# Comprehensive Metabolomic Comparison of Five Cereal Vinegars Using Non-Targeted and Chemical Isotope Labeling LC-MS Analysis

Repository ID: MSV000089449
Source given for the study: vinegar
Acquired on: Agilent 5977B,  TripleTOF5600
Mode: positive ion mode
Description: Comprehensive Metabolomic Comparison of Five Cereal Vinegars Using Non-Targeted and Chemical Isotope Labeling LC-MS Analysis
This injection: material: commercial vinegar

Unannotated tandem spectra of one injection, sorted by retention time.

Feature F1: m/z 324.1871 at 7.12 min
80.0549 : 2059 / 120.0772 : 2522 / 149.0198 : 2810 / 154.0750 : 2571 / 192.0907 : 3828 / 200.0551 : 1953 / 211.1004 : 9999 / 238.0935 : 2842 / 278.1079 : 3838 / 324.1848 : 9491

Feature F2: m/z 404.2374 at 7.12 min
55.0574 : 1216 / 82.0668 : 1188 / 100.0760 : 7270 / 146.0793 : 9999 / 231.1707 : 2590 / 241.1042 : 1628 / 245.1499 : 9926 / 255.1346 : 2512 / 273.1417 : 1300 / 358.1996 : 1985

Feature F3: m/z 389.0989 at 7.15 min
155.9783 : 1717 / 189.1332 : 3376 / 251.0436 : 1556 / 267.0034 : 1926 / 267.9954 : 1608 / 297.0479 : 4062 / 297.0614 : 2031 / 339.0486 : 2531 / 371.0905 : 9999 / 371.1057 : 1514

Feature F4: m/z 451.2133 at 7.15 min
96.0463 : 671 / 144.0726 : 657 / 144.0850 : 1560 / 144.0997 : 657 / 209.1342 : 1484 / 243.1358 : 1706 / 354.1572 : 773 / 364.1873 : 1044 / 433.2098 : 1424 / 451.2091 : 9999

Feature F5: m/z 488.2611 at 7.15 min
132.0672 : 1706 / 198.1275 : 760 / 199.1247 : 1016 / 200.1274 : 9999 / 228.1241 : 3169 / 243.1319 : 2165 / 244.1349 : 1266 / 245.1196 : 1268 / 246.1314 : 3796 / 488.2625 : 1293

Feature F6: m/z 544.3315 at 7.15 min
72.0838 : 1860 / 132.1021 : 2008 / 143.1192 : 3100 / 144.0828 : 809 / 171.1131 : 7016 / 203.1383 : 3635 / 301.0895 : 623 / 302.1287 : 937 / 302.2072 : 9999 / 371.1826 : 692

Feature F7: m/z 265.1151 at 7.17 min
55.0593 : 3609 / 73.0663 : 4173 / 101.0573 : 5727 / 137.0460 : 6645 / 137.0567 : 3811 / 151.0563 : 9999 / 152.0342 : 6273 / 175.0713 : 2692 / 222.1371 : 4244 / 223.1572 : 4256

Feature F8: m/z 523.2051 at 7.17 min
253.0833 : 2102 / 263.0711 : 5624 / 281.0820 : 3078 / 295.0548 : 1135 / 461.1881 : 1420 / 487.1541 : 972 / 487.1757 : 5546 / 487.1964 : 9506 / 505.1623 : 1815 / 505.1965 : 9999

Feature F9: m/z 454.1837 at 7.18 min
97.9933 : 743 / 152.0353 : 1119 / 166.0527 : 810 / 168.0646 : 1230 / 212.0569 : 2837 / 253.0783 : 692 / 263.0632 : 1154 / 263.0775 : 705 / 392.1864 : 2075 / 436.1734 : 9999

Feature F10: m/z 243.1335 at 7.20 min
56.0528 : 1516 / 84.0458 : 9999 / 86.0978 : 4804 / 129.0656 : 319 / 132.1022 : 1842 / 197.1280 : 1633

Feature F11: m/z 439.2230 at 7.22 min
196.0955 : 9999 / 197.0970 : 6088 / 197.1242 : 609 / 219.0936 : 413 / 265.1111 : 2553 / 265.1237 : 908 / 266.1221 : 3830 / 291.1519 : 423 / 421.1399 : 636 / 439.2181 : 584

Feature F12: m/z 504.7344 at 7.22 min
86.0949 : 3281 / 132.0983 : 2032 / 197.1315 : 7861 / 243.1310 : 7753 / 253.0868 : 5800 / 263.0710 : 8041 / 264.0747 : 3232 / 487.1751 : 2195 / 487.1960 : 6098 / 488.1877 : 9999

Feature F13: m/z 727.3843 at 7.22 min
132.1008 : 776 / 197.1268 : 2197 / 225.1197 : 600 / 243.1334 : 9999 / 485.1606 : 629 / 485.1867 : 393 / 485.2544 : 4636 / 709.2773 : 380

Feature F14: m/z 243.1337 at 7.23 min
56.0533 : 1603 / 84.0461 : 9999 / 86.0978 : 5283 / 129.0663 : 318 / 132.1022 : 2180 / 197.1277 : 2129 / 243.1322 : 370

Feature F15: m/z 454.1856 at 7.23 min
97.9932 : 594 / 144.1011 : 482 / 152.0377 : 886 / 168.0673 : 595 / 212.0589 : 2293 / 263.0697 : 918 / 265.0909 : 729 / 392.1701 : 1402 / 436.1706 : 9999 / 454.1869 : 1161

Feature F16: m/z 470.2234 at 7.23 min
253.0655 : 3139 / 281.0559 : 5385 / 297.0498 : 2243 / 338.0803 : 3208 / 390.1447 : 1988 / 406.1434 : 1687 / 408.1518 : 9999 / 436.1735 : 2025 / 437.1761 : 1888 / 452.1462 : 7587

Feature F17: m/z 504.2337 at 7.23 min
86.0983 : 840 / 129.0640 : 613 / 132.1006 : 815 / 197.1282 : 2058 / 243.1336 : 2668 / 263.0652 : 2702 / 281.0830 : 781 / 295.0620 : 801 / 487.1793 : 9999 / 504.2338 : 1047

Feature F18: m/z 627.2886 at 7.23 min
168.0682 : 338 / 212.0586 : 3110 / 263.0726 : 365 / 297.1460 : 369 / 322.1058 : 375 / 385.1644 : 3674 / 392.1854 : 820 / 436.1753 : 9999 / 454.1856 : 6093 / 627.2945 : 363

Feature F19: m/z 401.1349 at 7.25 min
86.0987 : 6865 / 113.9656 : 3454 / 128.1083 : 4907 / 168.0724 : 2873 / 212.0567 : 7157 / 241.0611 : 4685 / 243.0790 : 7240 / 243.1279 : 3801 / 311.1396 : 9999 / 385.1789 : 3769

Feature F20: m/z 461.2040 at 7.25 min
84.0471 : 1404 / 218.0709 : 1412 / 218.0772 : 1695 / 288.1202 : 1461 / 395.1900 : 3042 / 423.1663 : 1575 / 423.1912 : 9999 / 443.1848 : 4834 / 443.2127 : 3625 / 461.2036 : 6367

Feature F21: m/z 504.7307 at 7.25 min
121.9923 : 3997 / 132.0976 : 3328 / 243.1278 : 7056 / 263.0718 : 3229 / 263.1413 : 5871 / 264.0627 : 2940 / 487.1695 : 5195 / 487.1841 : 7189 / 488.1850 : 7599 / 488.2054 : 9999

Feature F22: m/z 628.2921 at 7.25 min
212.0594 : 2881 / 213.0587 : 1318 / 297.1524 : 752 / 385.1531 : 729 / 386.1718 : 3857 / 436.1756 : 3259 / 437.1753 : 9999 / 454.1785 : 1963 / 455.1835 : 6840 / 491.2000 : 931

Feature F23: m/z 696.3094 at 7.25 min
212.0605 : 976 / 263.0698 : 687 / 281.0784 : 520 / 392.1792 : 556 / 436.1764 : 9999 / 454.1840 : 6210 / 487.1903 : 3110 / 505.1941 : 3061 / 523.2034 : 2561 / 696.3138 : 591

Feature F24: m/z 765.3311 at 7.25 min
263.0696 : 1415 / 281.0827 : 1099 / 459.1776 : 320 / 487.1860 : 9999 / 505.1937 : 9159 / 523.2044 : 9018 / 747.3119 : 681 / 765.3290 : 2695

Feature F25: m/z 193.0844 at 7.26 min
56.9665 : 2355 / 71.9573 : 3308 / 81.9608 : 2824 / 86.0989 : 2895 / 97.9944 : 9999 / 100.9350 : 1567 / 128.1095 : 1765 / 152.0394 : 5288 / 166.0582 : 1507 / 176.0613 : 1553

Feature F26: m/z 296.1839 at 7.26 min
120.0833 : 2091 / 136.0728 : 2558 / 138.0519 : 1793 / 151.0386 : 1876 / 151.0994 : 2345 / 232.1038 : 1163 / 250.1505 : 2113 / 265.1669 : 2795 / 278.1336 : 1273 / 296.1822 : 9999

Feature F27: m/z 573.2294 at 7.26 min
183.0329 : 1809 / 241.0669 : 1198 / 310.1313 : 9999 / 312.1187 : 1454 / 313.1227 : 1638 / 331.0929 : 1684 / 331.1136 : 1778 / 400.1302 : 4414 / 400.1584 : 1852 / 573.2326 : 1232

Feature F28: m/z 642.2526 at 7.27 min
241.0656 : 3386 / 310.1349 : 9999 / 379.1588 : 3305 / 400.1187 : 2732 / 400.1380 : 4272 / 407.1667 : 2497 / 451.1201 : 2012 / 451.1434 : 3176 / 469.1481 : 6074 / 642.2617 : 1986

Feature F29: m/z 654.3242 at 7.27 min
186.0901 : 1454 / 297.1159 : 1767 / 298.1160 : 1539 / 299.1691 : 2544 / 410.2102 : 1805 / 411.2068 : 1717 / 412.1905 : 2895 / 412.2227 : 1810 / 538.2607 : 2275 / 539.2605 : 9999

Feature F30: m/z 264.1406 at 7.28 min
70.0669 : 9999 / 71.0704 : 4025 / 104.0109 : 534 / 120.0762 : 641 / 121.0824 : 528 / 128.1055 : 475 / 174.0906 : 803 / 207.0347 : 452 / 225.0461 : 406 / 264.1424 : 1077
